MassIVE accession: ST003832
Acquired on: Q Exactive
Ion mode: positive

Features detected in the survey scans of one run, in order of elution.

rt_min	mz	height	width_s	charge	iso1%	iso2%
8.62	128.143	1.0e5	35	-	-	-
8.62	276.088	9.7e4	12	-	-	-
8.62	204.050	9.0e4	7	-	-	-
8.62	339.103	8.3e4	28	-	-	-
8.62	128.071	6.1e4	21	-	-	-
8.62	155.081	5.5e4	13	-	-	-
8.65	343.153	3.1e5	15	-	-	-
8.65	133.063	3.0e5	16	-	-	-
8.65	88.112	2.7e5	10	-	-	-
8.65	249.119	2.5e5	18	-	-	-
8.65	304.113	2.2e5	9	-	-	-
8.65	158.154	2.0e5	108	-	-	-
8.65	129.102	1.5e5	155	-	-	-
8.65	136.112	1.1e5	100	-	-	-
8.65	117.076	1.1e5	6	-	-	-
8.65	252.009	1.1e5	7	-	-	-
8.65	82.052	1.0e5	13	-	-	-
8.65	323.108	9.4e4	21	-	-	-
8.65	409.077	9.1e4	13	-	-	-
8.65	159.186	9.0e4	27	-	-	-
8.67	349.117	1.8e5	18	-	-	-
8.67	332.094	1.5e5	21	-	-	-
8.67	394.134	1.1e5	15	-	-	-
8.67	399.250	6.8e4	27	-	-	-
8.67	226.122	5.9e4	22	-	-	-
8.70	256.984	9.6e4	10	-	-	-
8.72	135.096	2.2e5	13	-	-	-
8.72	133.071	1.4e5	9	-	-	-
8.72	202.180	8.1e4	30	-	-	-
8.72	257.672	5.4e4	13	-	-	-
8.72	344.156	4.0e4	7	-	-	-
8.75	259.107	4.5e5	16	-	-	-
8.75	402.132	3.3e5	15	-	-	-
8.75	98.984	2.1e5	12	-	-	-
8.75	71.073	1.7e5	10	-	-	-
8.75	316.162	1.1e5	18	-	-	-
8.75	284.106	9.7e4	19	-	-	-
8.75	122.071	9.2e4	13	-	-	-
8.75	241.022	8.4e4	13	-	-	-
8.75	111.019	8.3e4	13	-	-	-
8.75	248.169	7.7e4	25	-	-	-
8.75	231.124	6.4e4	6	-	-	-
8.75	401.136	6.2e4	15	-	-	-
8.75	258.547	6.2e4	10	-	-	-
8.75	200.040	5.0e4	13	-	-	-
8.75	334.124	4.3e4	16	-	-	-
8.77	310.113	3.4e5	15	-	-	-
8.77	420.318	8.6e4	130	-	-	-
8.77	469.198	7.1e4	9	-	-	-
8.77	424.114	6.9e4	7	-	-	-
8.77	166.062	6.3e4	13	-	-	-
8.77	473.264	6.0e4	22	-	-	-
8.79	257.998	2.9e5	13	-	-	-
8.79	175.072	2.3e5	13	-	-	-
8.79	296.065	1.4e5	15	-	-	-
8.79	258.140	1.1e5	13	-	-	-
8.79	247.030	8.8e4	10	-	-	-
8.79	176.080	8.0e4	13	-	-	-
8.79	362.083	7.7e4	15	-	-	-
8.79	217.107	7.3e4	22	-	-	-
8.79	515.212	7.1e4	7	-	-	-
8.79	150.027	4.1e4	13	-	-	-
8.82	336.087	3.6e5	16	-	-	-
8.82	258.128	2.8e5	19	-	-	-
8.82	281.096	1.2e5	13	-	-	-
8.82	181.008	9.0e4	10	-	-	-
8.82	255.008	8.1e4	25	-	-	-
8.84	499.216	3.2e5	15	-	-	-
8.84	258.222	2.0e5	13	-	-	-
8.84	176.092	1.4e5	21	-	-	-
8.84	258.087	1.4e5	16	-	-	-
8.84	460.110	8.4e4	27	-	-	-
8.84	312.120	7.2e4	16	-	-	-
8.84	93.059	5.6e4	12	-	-	-
8.84	120.044	4.9e4	10	-	-	-
8.84	440.918	4.3e4	7	-	-	-
8.84	323.108	4.2e4	7	-	-	-
8.87	294.108	2.2e5	16	-	-	-
8.87	296.097	2.0e5	15	-	-	-
8.87	405.208	1.9e5	16	-	-	-
8.87	463.144	5.7e4	13	-	-	-
8.87	175.090	4.7e4	21	-	-	-
8.89	119.045	1.7e5	15	-	-	-
8.89	285.104	1.1e5	9	-	-	-
8.89	361.087	8.1e4	15	-	-	-
8.89	411.104	6.0e4	18	-	-	-
8.89	194.102	5.3e4	7	-	-	-
8.89	488.234	5.1e4	9	-	-	-
8.89	318.078	4.8e4	19	-	-	-
8.89	441.120	4.3e4	6	-	-	-
8.89	347.058	4.2e4	6	-	-	-
8.92	232.043	4.1e5	10	-	-	-
8.92	237.108	1.5e5	12	-	-	-
8.92	688.113	1.4e5	12	1	35	-
8.92	223.092	1.0e5	10	-	-	-
8.92	152.047	6.5e4	13	-	-	-
8.92	402.093	6.1e4	10	-	-	-
8.92	366.139	6.1e4	16	-	-	-
8.92	212.064	4.9e4	9	-	-	-
8.92	253.103	4.8e4	7	-	-	-
